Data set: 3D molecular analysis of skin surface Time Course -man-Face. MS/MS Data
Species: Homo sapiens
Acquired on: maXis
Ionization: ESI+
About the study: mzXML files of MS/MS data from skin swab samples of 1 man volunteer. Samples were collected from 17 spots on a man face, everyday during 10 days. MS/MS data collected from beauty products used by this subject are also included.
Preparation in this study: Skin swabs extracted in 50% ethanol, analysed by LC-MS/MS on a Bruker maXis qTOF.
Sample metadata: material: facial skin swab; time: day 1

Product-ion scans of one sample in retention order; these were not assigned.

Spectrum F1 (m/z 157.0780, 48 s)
<mz>110.073 115.036 117.060 118.057 138.939 139.075 155.102</mz>
<rel>999 597 381 309 350 680 463</rel>

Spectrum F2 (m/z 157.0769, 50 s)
<mz>110.072 111.077 132.079 157.080</mz>
<rel>553 323 254 999</rel>

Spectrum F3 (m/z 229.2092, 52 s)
<mz>95.087 116.074 118.086 135.132 143.997 183.109 183.175 192.191 196.051 211.122</mz>
<rel>685 441 569 523 488 778 500 523 999 709</rel>

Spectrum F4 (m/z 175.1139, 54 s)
<mz>106.991 115.984 118.085 128.950 138.950 156.963 158.004 158.976 159.082 175.117</mz>
<rel>620 431 257 265 257 424 371 272 999 674</rel>

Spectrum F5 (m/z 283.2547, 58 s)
<mz>98.004 110.070 119.082 121.036 123.103 137.054 172.059 223.092 237.221 281.116</mz>
<rel>885 885 999 885 885 840 908 840 908 954</rel>

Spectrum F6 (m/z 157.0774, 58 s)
<mz>96.048 100.930 106.989 110.074 111.075 117.056 118.939 155.111</mz>
<rel>701 631 578 823 823 701 999 666</rel>

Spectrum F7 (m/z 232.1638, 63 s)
<mz>127.971 162.008 170.938 184.113 185.171 212.162 229.164 230.115 230.217</mz>
<rel>999 844 955 888 511 866 933 799 911</rel>

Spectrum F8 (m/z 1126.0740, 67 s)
<mz>163.152 188.069 205.010 205.097 206.086 431.235 553.006 566.947 678.013 922.012</mz>
<rel>304 999 356 434 426 434 330 339 330 851</rel>

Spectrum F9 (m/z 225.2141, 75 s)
<mz>120.080 121.089 126.093 129.129 141.962 161.947 166.087 207.110 207.990 223.091</mz>
<rel>480 599 420 440 450 519 999 380 519 400</rel>

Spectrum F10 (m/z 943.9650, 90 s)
<mz>249.073 369.985 510.956 516.148 634.011 740.859 748.985 749.557 782.168 908.520</mz>
<rel>343 437 593 484 640 406 609 390 999 733</rel>

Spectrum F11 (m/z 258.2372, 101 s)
<mz>125.099 132.100 187.164 198.110 215.105 217.060 224.199 229.110 230.253 244.111</mz>
<rel>611 999 488 611 488 466 588 533 444 688</rel>

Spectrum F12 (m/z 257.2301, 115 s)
<mz>111.123 123.117 143.132 176.957 187.987 196.093 198.040 215.198 216.940 219.211</mz>
<rel>719 626 626 706 639 865 759 999 653 732</rel>

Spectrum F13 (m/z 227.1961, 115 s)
<mz>116.067 121.067 134.947 136.994 147.996 168.039 183.115 184.138 191.181 225.070</mz>
<rel>999 288 336 320 304 280 296 240 352 264</rel>

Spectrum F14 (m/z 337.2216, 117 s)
<mz>127.148 214.811 215.953 267.810 267.901 273.089 275.968 299.181 315.060 335.148</mz>
<rel>661 999 520 464 478 506 577 535 520 675</rel>

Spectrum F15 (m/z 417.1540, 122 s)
<mz>185.127 198.004 253.043 257.131 258.153 284.823 296.193 324.147 396.174 406.726</mz>
<rel>832 791 916 624 604 666 604 999 832 791</rel>

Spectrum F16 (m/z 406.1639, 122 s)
<mz>110.071 171.095 183.114 251.090 301.130 302.139 328.181 346.137 351.166 388.171</mz>
<rel>618 442 839 435 999 519 458 526 450 663</rel>

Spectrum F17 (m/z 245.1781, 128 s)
<mz>122.988 132.104 144.100 183.948 187.910 199.181 202.023 228.929 243.143 243.211</mz>
<rel>577 593 624 999 702 702 577 577 686 640</rel>

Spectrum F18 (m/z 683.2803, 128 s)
<mz>160.060 171.074 181.074 183.115 219.111 425.218 450.998 604.269 644.750 681.046</mz>
<rel>729 729 742 662 621 675 742 716 675 999</rel>

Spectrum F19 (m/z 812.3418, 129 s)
<mz>153.070 227.114 245.096 536.243 663.282 687.195 730.698 750.996 777.554 796.634</mz>
<rel>762 796 779 982 762 965 762 999 762 982</rel>

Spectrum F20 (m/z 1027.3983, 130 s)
<mz>239.115 240.105 285.159 368.191 780.444 794.451 808.401 894.477 910.344 967.760</mz>
<rel>742 727 681 757 999 787 711 742 848 757</rel>

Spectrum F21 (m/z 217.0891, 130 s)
<mz>107.049 115.851 144.080 145.974 173.081 182.120 188.066</mz>
<rel>349 103 999 151 262 325 270</rel>

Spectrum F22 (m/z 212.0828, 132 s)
<mz>96.959 144.004 193.091 210.108</mz>
<rel>773 999 546 490</rel>

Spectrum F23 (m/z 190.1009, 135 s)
<mz>115.075 117.947 118.064 118.103 132.102 144.103 145.098 163.043 167.974 173.105</mz>
<rel>128 100 100 162 100 999 97 91 97 162</rel>

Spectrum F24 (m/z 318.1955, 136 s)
<mz>118.061 158.080 201.116 205.097 224.101 227.183 259.892 281.103 299.169 316.209</mz>
<rel>437 489 448 489 541 489 614 489 437 999</rel>

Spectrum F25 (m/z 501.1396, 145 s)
<mz>169.132 240.889 241.136 257.102 308.174 371.168 375.198 416.119 459.227 466.463</mz>
<rel>697 605 828 605 631 618 684 684 999 710</rel>

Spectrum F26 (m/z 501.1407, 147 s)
<mz>141.134 353.212 359.132 414.015 463.236 485.494 491.551 497.722 498.739 499.233</mz>
<rel>922 845 753 738 860 845 845 830 891 999</rel>

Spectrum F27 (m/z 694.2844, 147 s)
<mz>139.039 311.163 447.130 518.270 601.596 682.306 685.090 688.308 690.576 692.334</mz>
<rel>676 645 968 676 676 999 891 722 722 799</rel>

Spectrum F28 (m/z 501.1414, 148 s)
<mz>123.057 229.071 309.185 405.735 472.531 481.293 486.214 495.735 499.286 499.320</mz>
<rel>749 733 718 858 811 967 827 999 983 936</rel>

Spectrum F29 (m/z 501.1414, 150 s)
<mz>152.070 275.112 283.126 283.156 301.084 309.339 381.116 482.267 495.243 498.706</mz>
<rel>725 999 854 725 709 773 789 725 757 999</rel>

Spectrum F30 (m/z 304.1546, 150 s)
<mz>105.071 115.055 143.124 146.062 159.090 205.100 220.067 223.006 286.131 287.141</mz>
<rel>182 196 189 309 345 999 225 178 214 269</rel>
